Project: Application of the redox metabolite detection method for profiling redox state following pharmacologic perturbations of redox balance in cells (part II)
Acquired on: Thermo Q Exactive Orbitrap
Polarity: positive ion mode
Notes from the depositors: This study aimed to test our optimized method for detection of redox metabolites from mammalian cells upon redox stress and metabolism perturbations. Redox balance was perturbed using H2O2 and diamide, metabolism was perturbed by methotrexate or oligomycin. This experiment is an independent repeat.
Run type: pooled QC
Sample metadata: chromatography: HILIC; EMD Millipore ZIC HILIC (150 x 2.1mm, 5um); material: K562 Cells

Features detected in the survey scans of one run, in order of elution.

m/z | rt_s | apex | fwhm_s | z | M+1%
851.568 | 193 | 8.2e4 | 9 | - | -
183.149 | 193 | 6.5e4 | 15 | - | -
290.123 | 195 | 4.9e5 | 17 | - | -
113.071 | 195 | 3.7e5 | 11 | - | -
272.112 | 195 | 2.0e5 | 37 | - | -
197.103 | 195 | 1.2e5 | 9 | - | -
158.165 | 195 | 1.2e5 | 26 | - | -
177.113 | 195 | 1.1e5 | 26 | - | -
182.165 | 195 | 9.6e4 | 26 | - | -
482.905 | 197 | 6.4e5 | 26 | - | -
244.154 | 197 | 2.9e5 | 13 | - | -
159.149 | 197 | 2.3e5 | 64 | - | -
504.887 | 197 | 1.8e5 | 19 | - | -
339.344 | 197 | 1.8e5 | 36 | - | -
814.685 | 197 | 1.7e5 | 30 | - | -
191.164 | 197 | 1.7e5 | 47 | - | -
208.169 | 197 | 1.4e5 | 51 | - | -
498.879 | 197 | 1.3e5 | 19 | - | -
141.138 | 197 | 1.2e5 | 36 | - | -
460.269 | 197 | 1.2e5 | 26 | - | -
145.170 | 197 | 1.1e5 | 30 | - | -
484.901 | 197 | 1.1e5 | 19 | - | -
333.334 | 197 | 1.1e5 | 19 | - | -
199.169 | 197 | 1.0e5 | 28 | - | -
808.553 | 197 | 9.8e4 | 11 | - | -
864.616 | 197 | 9.5e4 | 24 | - | -
775.637 | 197 | 8.9e4 | 17 | - | -
235.169 | 197 | 8.7e4 | 17 | - | -
835.602 | 197 | 8.7e4 | 26 | - | -
176.037 | 197 | 8.3e4 | 11 | - | -
154.086 | 197 | 7.8e4 | 9 | - | -
163.075 | 197 | 7.5e4 | 11 | - | -
693.992 | 197 | 7.1e4 | 13 | - | -
273.253 | 197 | 6.8e4 | 11 | - | -
684.201 | 197 | 6.4e4 | 13 | - | -
234.133 | 200 | 3.7e5 | 21 | - | -
277.198 | 200 | 3.4e5 | 146 | - | -
172.115 | 200 | 3.3e5 | 133 | - | -
147.076 | 200 | 1.7e5 | 21 | - | -
186.196 | 200 | 8.3e4 | 19 | - | -
488.300 | 200 | 7.4e4 | 19 | - | -
526.431 | 200 | 6.8e4 | 13 | - | -
817.646 | 200 | 5.7e4 | 11 | - | -
314.195 | 202 | 2.0e5 | 30 | - | -
204.123 | 202 | 1.9e5 | 24 | - | -
173.103 | 202 | 1.3e5 | 11 | - | -
483.907 | 202 | 8.7e4 | 17 | - | -
804.988 | 202 | 8.2e4 | 9 | - | -
281.295 | 202 | 7.9e4 | 24 | - | -
81.394 | 202 | 6.1e4 | 9 | - | -
269.138 | 204 | 4.6e5 | 30 | - | -
472.915 | 204 | 3.8e5 | 24 | - | -
414.169 | 204 | 2.4e5 | 19 | - | -
507.976 | 204 | 2.1e5 | 30 | - | -
252.053 | 204 | 1.8e5 | 11 | - | -
127.039 | 204 | 1.7e5 | 15 | - | -
610.182 | 204 | 1.3e5 | 30 | - | -
158.117 | 204 | 1.1e5 | 30 | - | -
172.097 | 204 | 1.1e5 | 17 | - | -
171.185 | 204 | 1.1e5 | 24 | - | -
461.253 | 204 | 9.7e4 | 11 | - | -
159.117 | 204 | 8.3e4 | 11 | - | -
147.092 | 204 | 7.5e4 | 11 | - | -
74.098 | 206 | 2.8e5 | 15 | - | -
228.195 | 206 | 2.7e5 | 62 | - | -
391.072 | 206 | 2.1e5 | 19 | - | -
153.066 | 206 | 2.0e5 | 9 | - | -
372.065 | 206 | 1.9e5 | 34 | - | -
816.642 | 206 | 1.7e5 | 49 | - | -
513.356 | 206 | 1.2e5 | 28 | - | -
120.056 | 206 | 9.7e4 | 26 | - | -
219.195 | 206 | 8.8e4 | 26 | - | -
179.107 | 206 | 7.7e4 | 13 | - | -
369.351 | 206 | 5.7e4 | 13 | - | -
375.098 | 208 | 9.9e5 | 26 | 1 | 17
709.196 | 208 | 4.1e5 | 28 | 1 | 37
803.041 | 208 | 2.9e5 | 17 | 1 | 28
689.213 | 208 | 2.9e5 | 36 | 1 | 31
910.847 | 208 | 2.3e5 | 23 | - | -
536.165 | 208 | 2.1e5 | 71 | - | -
217.121 | 208 | 2.0e5 | 9 | - | -
171.138 | 208 | 1.9e5 | 79 | - | -
645.064 | 208 | 1.8e5 | 9 | - | -
161.096 | 208 | 1.7e5 | 53 | - | -
560.469 | 208 | 1.5e5 | 45 | - | -
273.184 | 208 | 1.5e5 | 11 | - | -
432.387 | 208 | 9.4e4 | 19 | - | -
125.084 | 208 | 4.9e4 | 9 | - | -
355.112 | 210 | 6.7e5 | 30 | 1 | 21
138.102 | 210 | 4.0e5 | 77 | - | -
355.122 | 210 | 3.2e5 | 23 | - | -
409.182 | 210 | 2.6e5 | 81 | - | -
226.180 | 210 | 2.5e5 | 79 | - | -
154.061 | 210 | 2.2e5 | 13 | - | -
426.205 | 210 | 2.2e5 | 21 | - | -
177.127 | 210 | 2.1e5 | 83 | - | -
399.126 | 210 | 1.8e5 | 19 | - | -
331.108 | 210 | 1.7e5 | 21 | - | -
245.149 | 210 | 1.7e5 | 24 | - | -
399.249 | 210 | 1.5e5 | 24 | - | -
